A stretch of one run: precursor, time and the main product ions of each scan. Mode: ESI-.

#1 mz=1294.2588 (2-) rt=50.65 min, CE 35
710.3549, 291; 1132.3086, 337; 1246.1697, 999

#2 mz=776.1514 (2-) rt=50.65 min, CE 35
269.1586, 437; 388.2310, 478; 480.4006, 827; 503.3986, 307; 539.2906, 256; 576.2074, 293; 595.5818, 616; 599.2642, 797; 600.4770, 219; 614.3135, 999; 628.8809, 605; 657.2809, 220; 732.4217, 201; 743.1896, 164; 757.5092, 681; 758.2033, 822; 1388.6276, 562

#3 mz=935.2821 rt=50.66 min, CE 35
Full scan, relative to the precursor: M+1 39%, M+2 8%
284.8556, 233; 399.3872, 621; 412.3016, 631; 418.2671, 300; 598.9312, 111; 626.7988, 318; 627.4476, 172; 743.1408, 300; 880.6710, 123; 905.4383, 278; 917.3815, 999

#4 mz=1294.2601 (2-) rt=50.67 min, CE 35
980.3156, 201; 1074.1726, 789; 1118.0764, 392; 1131.1187, 287; 1159.7024, 999; 1206.5443, 235; 1273.7549, 626

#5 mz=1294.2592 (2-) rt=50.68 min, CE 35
557.3335, 609; 749.2286, 453; 1021.7942, 999; 1250.5321, 929; 1277.6221, 487

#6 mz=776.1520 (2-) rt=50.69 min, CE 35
357.3585, 202; 399.0950, 111; 408.5059, 118; 417.3541, 88; 451.3269, 259; 452.5560, 207; 463.0889, 176; 559.0771, 153; 566.8691, 248; 595.3737, 313; 599.4597, 404; 613.8019, 999; 614.5305, 96; 631.3746, 80; 639.4581, 322; 652.2119, 171; 713.5480, 169; 714.4444, 110; 737.4117, 218; 757.3480, 80

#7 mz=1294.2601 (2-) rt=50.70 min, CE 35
925.0769, 612; 965.1290, 319; 1117.8380, 457; 1235.7296, 432; 1274.7177, 999

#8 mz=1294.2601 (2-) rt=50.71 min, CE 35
563.2449, 488; 617.0466, 718; 652.6537, 286; 775.4570, 342; 868.0521, 399; 1115.1115, 999; 1117.5028, 343; 1186.2347, 942; 1276.4924, 547

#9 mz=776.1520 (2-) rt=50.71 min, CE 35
269.2286, 208; 306.9966, 133; 320.0474, 83; 366.1987, 94; 388.4040, 44; 427.2963, 115; 430.1661, 107; 432.7000, 66; 451.4576, 50; 582.4389, 49; 587.2252, 999; 597.3707, 158; 598.4247, 40; 600.4327, 68; 601.1072, 61; 605.1854, 276; 614.3375, 174; 615.2968, 300; 633.1170, 390; 643.6557, 40; 668.9767, 56; 686.2520, 72; 691.0634, 50; 705.4271, 44; 731.9969, 185; 758.2774, 122; 759.3243, 49; 889.4521, 66

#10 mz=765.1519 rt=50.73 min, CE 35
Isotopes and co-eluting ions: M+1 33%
617.0582, 50; 618.2550, 151; 636.0328, 48; 677.0671, 59; 678.1801, 999; 679.7336, 11; 721.0262, 10; 721.8428, 11; 747.5989, 11

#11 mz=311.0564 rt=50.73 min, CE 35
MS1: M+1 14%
253.1993, 14; 268.0635, 999; 283.0886, 81

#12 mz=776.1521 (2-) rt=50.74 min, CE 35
269.1333, 681; 270.2110, 535; 327.2733, 185; 343.8266, 344; 427.1709, 165; 443.2913, 210; 469.3954, 123; 490.6088, 206; 496.4274, 121; 507.2108, 310; 536.9608, 229; 587.1765, 772; 597.3866, 288; 600.6846, 177; 605.2283, 999; 607.3568, 121; 608.3848, 495; 613.7368, 934; 618.0732, 354; 631.6278, 284; 633.4492, 639; 647.4039, 206; 714.2997, 214; 731.3546, 230; 735.1467, 235; 741.2416, 462; 747.2512, 264; 759.6655, 155

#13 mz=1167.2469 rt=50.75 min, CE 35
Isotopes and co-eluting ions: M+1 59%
563.4963, 101; 605.3501, 691; 606.2787, 999; 648.7062, 182; 649.5244, 191; 739.5959, 208; 770.1981, 149; 991.3615, 177; 992.1771, 96; 1079.1371, 42; 1122.8859, 43; 1124.0134, 200; 1149.3499, 77

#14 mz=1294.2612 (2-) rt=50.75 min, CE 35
509.2729, 539; 730.9192, 568; 870.3779, 999; 954.7255, 593; 1096.6431, 263; 1197.3904, 453; 1227.7179, 593; 1233.4951, 750; 1276.4319, 741; 1277.3857, 464

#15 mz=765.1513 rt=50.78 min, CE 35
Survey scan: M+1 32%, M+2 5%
336.9676, 25; 367.4500, 36; 388.3203, 41; 393.2210, 53; 427.1880, 33; 453.7984, 96; 471.3790, 43; 496.2371, 27; 501.2469, 35; 520.4049, 43; 537.1593, 49; 539.2459, 89; 547.3044, 129; 551.4057, 103; 578.2163, 36; 602.2414, 43; 617.3559, 47; 618.3911, 158; 623.0325, 58; 636.0800, 35; 678.0226, 999; 687.0604, 85; 705.3167, 53; 721.2940, 45; 721.8953, 62; 723.5851, 182; 735.0134, 114; 748.5139, 34

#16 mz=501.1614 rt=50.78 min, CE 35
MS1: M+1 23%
151.9771, 23; 179.0510, 11; 267.0196, 19; 285.1476, 30; 381.2616, 20; 399.1909, 999; 417.1507, 54

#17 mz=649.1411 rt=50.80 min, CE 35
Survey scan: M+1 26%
202.1769, 12; 283.0271, 10; 299.0178, 14; 336.8053, 11; 415.0772, 17; 421.8617, 36; 471.4180, 16; 473.2834, 65; 487.4735, 58; 522.9249, 17; 545.7258, 16; 568.2108, 14; 574.9954, 11; 587.9960, 999; 589.2545, 859; 605.1143, 182; 606.1929, 791; 607.2489, 979; 612.2845, 16; 629.7332, 22; 630.4180, 58; 631.4776, 14

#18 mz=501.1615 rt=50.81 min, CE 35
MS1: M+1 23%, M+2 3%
151.9757, 24; 207.0546, 10; 241.0313, 11; 267.0975, 26; 285.2259, 25; 355.0805, 14; 381.1713, 15; 399.1260, 999; 417.2524, 76

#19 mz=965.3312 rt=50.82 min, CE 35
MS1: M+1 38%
429.1271, 125; 473.0304, 218; 567.5198, 149; 627.5627, 146; 639.3652, 242; 739.3516, 102; 769.2676, 149; 795.4079, 263; 813.4498, 622; 816.9301, 722; 876.6867, 300; 903.2527, 156; 905.6496, 230; 921.2880, 411; 922.2665, 195; 933.5458, 144; 945.5452, 330; 946.9663, 143; 947.6348, 999

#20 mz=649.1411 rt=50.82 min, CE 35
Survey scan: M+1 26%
241.2224, 62; 343.2839, 62; 470.2061, 84; 472.5073, 46; 473.4288, 542; 475.2910, 49; 487.3419, 294; 488.4464, 50; 500.5311, 42; 508.1594, 81; 517.2853, 159; 518.8876, 93; 529.0406, 77; 549.4388, 53; 575.7598, 70; 587.0457, 267; 588.4494, 189; 589.2599, 714; 590.3010, 786; 605.3658, 79; 606.3224, 180; 607.2598, 991; 608.1682, 679; 608.7904, 49; 614.5364, 53; 631.3043, 999; 632.5641, 185; 636.5843, 42

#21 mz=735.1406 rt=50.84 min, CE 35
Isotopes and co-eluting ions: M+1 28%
315.1632, 94; 417.1042, 157; 515.3250, 143; 541.4583, 193; 554.3917, 188; 558.6031, 382; 559.4380, 844; 563.1979, 191; 580.3949, 170; 591.2318, 253; 611.2258, 168; 611.9612, 122; 615.3246, 129; 627.4127, 157; 642.3553, 112; 647.1416, 999; 649.1450, 430; 657.6883, 104; 660.5200, 97; 672.4528, 155; 675.4263, 95; 688.1615, 91; 690.2190, 557; 691.3972, 701; 704.4383, 348; 705.3473, 196; 716.2346, 319; 717.2449, 651

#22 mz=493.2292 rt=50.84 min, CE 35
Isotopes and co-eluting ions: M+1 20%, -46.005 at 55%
447.2617, 999; 475.4863, 15

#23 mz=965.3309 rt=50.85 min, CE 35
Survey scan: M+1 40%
268.9427, 176; 286.0232, 284; 377.1757, 250; 448.3602, 248; 469.0801, 193; 473.2827, 931; 534.4844, 175; 563.6208, 494; 587.4354, 230; 631.3586, 386; 643.1489, 288; 773.5389, 385; 785.4704, 581; 789.3152, 592; 811.5810, 195; 814.1755, 285; 833.6115, 664; 847.2380, 321; 875.5168, 143; 904.8267, 999; 921.1167, 494; 921.7426, 495

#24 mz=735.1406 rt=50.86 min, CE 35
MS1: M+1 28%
465.3789, 79; 483.3455, 98; 488.1139, 130; 491.0996, 98; 530.0615, 114; 544.1668, 88; 559.3534, 630; 560.3328, 140; 565.3443, 79; 587.2631, 195; 591.4175, 91; 593.4222, 167; 604.3098, 85; 606.0892, 107; 615.5095, 158; 637.4962, 113; 639.3570, 112; 645.3405, 125; 648.1664, 172; 649.7211, 453; 673.4450, 98; 686.9159, 149; 688.5671, 194; 691.3599, 999; 692.3301, 221; 705.4259, 135; 717.1718, 424; 718.1902, 95

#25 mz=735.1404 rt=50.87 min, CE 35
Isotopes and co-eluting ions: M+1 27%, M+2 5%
381.3318, 59; 417.2439, 91; 477.3973, 49; 508.1716, 65; 511.3826, 45; 515.0333, 99; 529.2516, 85; 545.3883, 69; 554.3317, 67; 555.2928, 106; 558.5432, 116; 559.4771, 434; 611.3149, 165; 612.4675, 56; 643.8795, 109; 647.1129, 999; 649.0950, 77; 655.0937, 57; 672.2362, 82; 673.3428, 151; 674.2973, 56; 690.6595, 294; 691.4749, 265; 692.4428, 57; 699.1932, 135; 704.3991, 58; 716.3876, 167; 717.3919, 178

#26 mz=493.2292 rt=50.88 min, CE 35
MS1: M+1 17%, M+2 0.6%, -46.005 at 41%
447.2900, 999; 475.4305, 14

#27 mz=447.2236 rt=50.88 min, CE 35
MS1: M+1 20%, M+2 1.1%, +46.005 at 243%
143.0469, 14; 158.8801, 15; 161.0674, 173; 315.2606, 999

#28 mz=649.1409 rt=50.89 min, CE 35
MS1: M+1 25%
296.9131, 91; 411.1847, 61; 417.2459, 93; 455.2458, 149; 471.1075, 186; 473.3841, 463; 474.3743, 262; 487.4069, 132; 491.3264, 81; 500.2698, 60; 505.4201, 102; 524.1492, 86; 564.2797, 92; 587.3539, 205; 588.3817, 128; 589.3807, 465; 590.2272, 999; 601.3706, 84; 605.3767, 265; 606.3669, 248; 607.2689, 288; 608.3088, 774; 613.3762, 127; 614.3294, 66; 618.1815, 75; 631.5009, 432; 632.3304, 287; 636.4382, 79

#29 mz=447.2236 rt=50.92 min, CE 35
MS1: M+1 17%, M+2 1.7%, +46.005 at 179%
158.9563, 15; 161.0499, 160; 233.1073, 24; 315.1854, 999

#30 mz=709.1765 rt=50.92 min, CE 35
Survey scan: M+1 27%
269.0762, 18; 545.1840, 999; 563.1647, 114; 589.1751, 12; 691.2358, 16

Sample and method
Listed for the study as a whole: Petroselinum crispum, blank sample
Instrument: LTQ-FT (Thermo Fisher Scientific)
Sample: treatment: greenhouse grown, 34S labeled; tissue: shoot; organism: Petroselinum crispum
Title: LC-MS analysis of parsley
